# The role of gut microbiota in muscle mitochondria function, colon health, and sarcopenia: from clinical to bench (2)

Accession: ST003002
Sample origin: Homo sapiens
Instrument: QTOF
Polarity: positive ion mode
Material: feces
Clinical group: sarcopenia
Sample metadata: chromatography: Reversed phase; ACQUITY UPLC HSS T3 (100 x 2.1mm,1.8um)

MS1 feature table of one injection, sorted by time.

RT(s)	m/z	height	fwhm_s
528	461.361	4.6e2	29
528	443.351	1.5e3	27
528	104.993	8.7e2	79
528	694.139	3.0e2	7
529	332.221	1.4e3	3
529	426.344	4.8e2	18
529	351.214	3.4e2	10
529	471.269	3.6e2	3
529	570.914	3.4e2	4
529	301.182	2.8e2	3
530	483.307	3.9e2	2
531	362.173	1.2e3	3
531	571.279	8.6e2	3
531	332.331	7.1e2	5
532	371.258	8.3e2	6
532	342.204	5.7e2	2
533	411.250	4.4e2	4
533	572.138	3.6e2	2
533	486.168	1.2e3	3
533	313.123	6.1e2	2
533	149.097	3.4e2	4
534	157.974	5.6e2	66
535	617.386	4.9e2	4
535	343.224	1.1e3	4
535	499.339	3.6e2	4
536	515.334	6.8e2	3
536	457.332	3.3e2	2
536	311.221	3.2e2	3
537	583.290	1.0e3	4
537	339.268	4.5e2	2
537	650.423	4.8e2	3
537	481.324	4.0e2	5
537	655.380	3.8e2	2
538	495.342	4.0e2	2
538	455.351	8.1e2	3
539	526.431	2.7e2	9
539	480.308	1.0e3	3
539	499.375	4.3e2	6
539	502.289	3.9e2	2
540	426.355	5.0e2	12
540	322.272	9.0e2	3
540	597.294	8.3e2	4
540	407.362	6.7e2	5
540	300.290	4.7e2	2
540	158.964	3.0e2	8
541	482.405	2.6e2	5
541	389.266	4.9e2	5
541	229.141	3.4e2	15
542	367.284	7.2e2	6
542	238.217	5.6e2	3
542	497.323	4.1e2	3
542	570.456	3.1e2	14
542	452.321	5.5e2	14
542	611.285	3.7e2	3
544	597.375	1.0e3	3
544	236.201	9.4e2	3
545	457.279	3.9e2	10
546	364.188	1.1e3	3
546	479.295	4.8e2	3
546	480.304	3.1e2	3
547	481.293	6.6e2	5
547	486.190	7.1e2	3
547	459.309	3.2e2	5
547	597.295	3.0e2	4
548	454.142	6.9e2	3
548	432.160	4.3e2	2
548	431.314	3.4e2	3
549	344.107	6.4e2	2
550	499.375	5.6e2	5
550	333.203	2.7e2	4
550	354.206	9.1e2	3
550	229.141	3.4e2	17
551	482.405	3.4e2	6
552	499.339	6.9e2	4
553	186.119	2.7e2	3
553	526.430	3.8e2	8
554	158.964	3.7e2	9
554	373.274	3.5e2	6
555	321.239	3.9e2	17
555	205.143	8.3e2	82
555	529.889	5.8e2	76
555	383.279	4.6e2	4
555	461.361	3.8e2	16
555	457.283	2.8e2	7
556	443.351	1.4e3	5
556	503.335	2.8e2	2
556	423.309	3.3e2	9
556	570.914	3.1e2	12
556	323.166	2.6e2	2
557	320.228	3.7e2	11
557	279.232	1.2e3	74
557	583.289	5.4e2	3
557	301.183	4.8e2	25
558	378.204	9.4e2	3
558	333.203	3.4e2	7
558	81.070	2.9e2	5
558	320.256	1.4e3	3
558	469.328	9.8e2	5
558	411.326	7.2e2	4
558	499.375	3.6e2	4
559	573.295	7.7e2	3
559	163.133	5.2e2	82
559	570.457	2.6e2	4
561	158.964	3.2e2	3
561	405.298	6.7e2	9
561	452.321	2.8e2	5
562	510.355	1.5e3	5
562	427.282	5.5e2	2
562	453.296	5.1e2	3
562	581.276	3.8e2	2
562	532.336	4.9e2	3
563	484.342	6.7e2	3
563	482.405	3.1e2	11
563	457.331	4.7e2	3
564	497.323	1.2e3	3
564	207.158	3.3e2	11
565	481.292	8.9e2	5
565	437.229	2.7e2	5
566	459.310	4.6e2	4
566	402.275	4.5e2	2
566	135.044	4.4e2	3
566	441.299	3.9e2	3
567	597.294	7.9e2	3
567	353.269	1.0e3	3
567	325.182	5.3e2	2
568	375.250	7.1e2	3
568	622.334	4.9e2	2
568	335.258	3.8e2	2
568	333.203	2.8e2	9
568	223.169	7.7e2	4
568	80.948	4.3e2	33
568	598.153	3.4e2	2
569	356.222	6.1e2	2
569	158.964	4.4e2	16
569	295.226	3.6e2	14
570	89.060	3.4e2	3
570	415.248	2.9e2	7
570	493.313	4.6e2	3
571	107.967	6.9e2	79
572	337.235	3.2e2	8
572	457.288	3.0e2	8
574	487.374	1.2e3	8
574	301.141	8.8e2	5
574	486.367	4.4e2	2
574	445.330	4.4e2	27
574	526.430	3.7e2	23
574	279.158	6.0e2	4
575	431.315	3.1e2	2
575	419.279	1.1e3	3
575	149.023	1.0e3	5
575	436.305	5.6e2	3
575	482.405	3.1e2	12
576	619.277	6.7e2	3
577	441.299	3.8e2	8
577	499.375	8.1e2	4
577	314.268	2.9e2	4
578	429.372	6.9e2	6
579	590.308	6.5e2	3
579	229.141	3.5e2	16
579	207.158	3.2e2	4
579	591.314	4.7e2	4
580	370.238	3.3e2	2
581	461.361	3.7e2	15
581	482.295	3.0e2	5
582	570.456	3.9e2	8
583	459.309	5.1e2	18
584	619.404	5.6e2	2
584	471.345	3.7e2	3
584	371.258	3.3e2	2
584	559.395	3.1e2	3
584	505.349	8.7e2	6
584	551.391	3.4e2	3
584	533.380	3.3e2	4
585	415.260	1.0e3	2
585	897.489	7.7e2	2
585	775.581	5.5e2	2
585	557.380	4.5e2	9
585	487.338	4.0e2	9
585	457.328	4.0e2	2
585	560.369	3.7e2	2
585	575.390	3.3e2	5
585	549.375	5.5e2	4
585	324.290	5.3e2	3
585	531.365	5.3e2	11
585	521.194	5.0e2	2
585	529.349	4.2e2	6
585	481.362	3.3e2	2
585	547.358	3.1e2	2
585	659.390	2.9e2	2
586	364.281	4.6e2	2
586	540.399	3.8e2	2
586	429.319	8.2e2	3
586	593.437	3.5e2	2
586	503.334	5.2e2	10
586	368.221	3.9e2	2
587	599.310	6.9e2	2
587	591.316	4.8e2	5
587	163.133	3.3e2	2
587	207.159	2.6e2	3
588	597.294	6.5e2	2
588	619.276	5.4e2	4
588	353.266	5.4e2	2
588	588.293	3.7e2	3
588	345.237	1.4e3	7
588	441.335	4.9e2	23
588	445.330	4.5e2	10
588	457.331	4.4e2	2
588	295.226	3.4e2	4
588	158.964	2.9e2	3
588	570.457	2.6e2	2
589	411.362	1.3e3	3
589	149.096	7.0e2	3
589	475.341	6.8e2	2
589	401.305	6.1e2	2
589	349.273	5.5e2	7
589	485.323	5.5e2	32
590	501.354	9.6e2	8
590	441.297	8.6e2	4
590	427.245	6.7e2	5
590	639.386	6.2e2	3
590	623.509	3.0e2	3
590	265.253	1.2e3	4
590	645.501	8.3e2	3
590	483.307	6.6e2	4
590	517.349	5.4e2	14
590	639.486	4.2e2	4
590	429.320	4.1e2	2
591	499.338	4.6e2	8
591	485.359	6.9e2	6
591	471.308	3.8e2	13
591	499.373	3.1e2	5
591	529.349	2.8e2	2
591	521.345	2.4e2	3
592	481.292	1.4e3	4
592	507.328	4.3e2	4
592	427.320	4.3e2	5
592	405.262	2.8e2	2
592	553.280	1.3e3	2
592	444.322	6.7e2	5
592	425.303	3.8e2	6
593	427.356	1.3e3	4
593	482.405	3.7e2	21
593	441.335	3.6e2	7
593	429.372	8.3e2	4
593	158.964	3.2e2	15
594	455.314	3.3e2	8
594	295.227	3.2e2	6
595	588.293	1.0e3	4
595	589.299	6.4e2	5
595	457.291	5.3e2	6
595	104.993	3.8e2	9
595	457.330	3.0e2	3
595	414.357	4.8e2	3
595	595.396	4.7e2	2
595	434.337	4.1e2	2
595	417.335	3.5e2	2
596	324.290	5.4e2	4
596	229.141	3.1e2	9
596	98.975	5.2e2	12
597	591.316	8.6e2	4
597	590.307	5.3e2	4
597	446.371	2.9e2	11
597	732.544	2.5e2	4
597	205.143	6.9e2	11
597	597.295	4.2e2	3
597	569.274	3.8e2	3
598	553.280	1.2e3	4
598	163.133	4.5e2	9
599	427.245	5.6e2	4
599	390.275	4.6e2	2
600	688.519	6.1e2	7
600	645.496	3.0e2	4
600	305.245	4.3e2	11
600	484.363	2.7e2	3
601	581.277	4.2e2	3
601	644.493	8.7e2	7
601	614.481	2.7e2	4
602	80.948	3.3e2	2
602	439.284	3.0e2	3
603	600.467	1.3e3	7
603	392.219	5.5e2	3
603	579.259	7.5e2	4
603	441.260	4.6e2	3
603	419.279	4.5e2	3
604	363.287	4.2e2	2
604	605.422	3.6e2	7
605	641.471	1.2e3	4
605	561.396	5.5e2	5
605	619.487	4.8e2	2
605	323.294	4.0e2	2
606	316.285	7.8e2	4
606	337.213	4.5e2	2
606	344.316	4.6e2	2
606	344.225	4.4e2	5
607	404.219	6.3e2	3
607	455.334	4.2e2	5
607	485.323	9.6e2	10
607	517.370	6.6e2	7
608	473.344	1.1e3	7
608	658.472	5.6e2	3
609	104.993	3.4e2	3
609	151.096	2.8e2	7
609	614.446	8.1e2	3
609	489.318	3.5e2	9
610	619.402	3.3e2	2
610	445.330	1.1e3	9
610	570.421	6.1e2	4
610	239.149	3.1e2	5
611	429.319	1.5e3	7
611	87.044	1.4e3	44
611	89.060	4.0e2	12
611	485.362	2.9e2	8
612	423.361	7.2e2	5
612	380.337	1.1e3	6
612	385.291	7.7e2	8
612	423.325	4.8e2	6
612	195.122	3.4e2	7
612	363.309	3.2e2	4
613	461.362	1.1e3	5
613	205.143	5.9e2	32
613	484.362	5.8e2	8
613	305.245	4.7e2	16
613	336.311	3.7e2	6
613	385.345	3.6e2	7
613	341.266	3.6e2	3
613	614.482	3.1e2	7
613	443.352	1.5e3	4
613	229.141	2.7e2	7
614	165.090	4.1e2	8
614	279.232	3.0e2	7
614	80.948	3.0e2	6
615	466.233	6.6e2	4
615	420.283	6.1e2	9
615	589.301	5.1e2	5
615	463.281	4.8e2	9
615	423.289	4.4e2	11
615	107.967	4.9e2	51
616	574.318	6.1e2	4
617	623.310	6.2e2	3
617	158.964	3.4e2	16
618	438.378	2.5e2	11
618	446.370	4.3e2	24
619	457.330	8.1e2	4
619	163.133	4.5e2	29
619	279.232	3.8e2	10
620	429.332	6.0e2	4
620	469.328	4.6e2	4
620	471.308	3.9e2	2
620	431.351	7.8e2	3
620	448.353	6.5e2	3
621	441.297	7.8e2	5
621	280.263	6.6e2	2
621	540.442	3.5e2	3
621	336.323	2.7e2	3
622	386.269	1.2e3	3
622	433.331	4.6e2	3
622	372.253	8.0e2	3
622	425.340	5.5e2	7
622	452.243	5.0e2	2
623	426.273	5.8e2	3
624	732.468	4.5e2	2
624	533.380	3.2e2	4
625	438.378	2.7e2	4
626	384.253	5.5e2	3
626	398.269	6.6e2	2
626	229.141	3.2e2	5
627	539.263	8.6e2	8
627	538.388	3.3e2	5
628	479.313	8.1e2	4
628	421.309	7.8e2	4
628	439.320	4.2e2	17
628	439.284	3.8e2	18
628	223.206	3.6e2	3
630	637.407	5.3e2	2
630	352.320	4.6e2	2
630	158.964	2.8e2	16
630	487.375	6.3e2	4
631	702.534	9.1e2	9
631	429.372	5.6e2	4
631	461.266	3.1e2	2
632	353.317	3.2e2	2
632	457.293	7.4e2	10
633	423.288	8.8e2	7
633	485.322	6.3e2	8
633	480.368	5.8e2	3
633	463.281	5.5e2	8
633	746.560	4.7e2	8
633	357.279	4.7e2	3
633	703.538	4.6e2	6
633	429.331	3.8e2	7
634	290.248	5.0e2	3
634	455.313	2.8e2	6
635	403.237	5.9e2	4
635	425.303	4.2e2	8
635	279.232	4.0e2	10
635	521.419	3.6e2	4
635	441.335	3.4e2	10
635	505.348	3.2e2	7
635	595.290	1.1e3	3
636	425.340	3.2e2	3
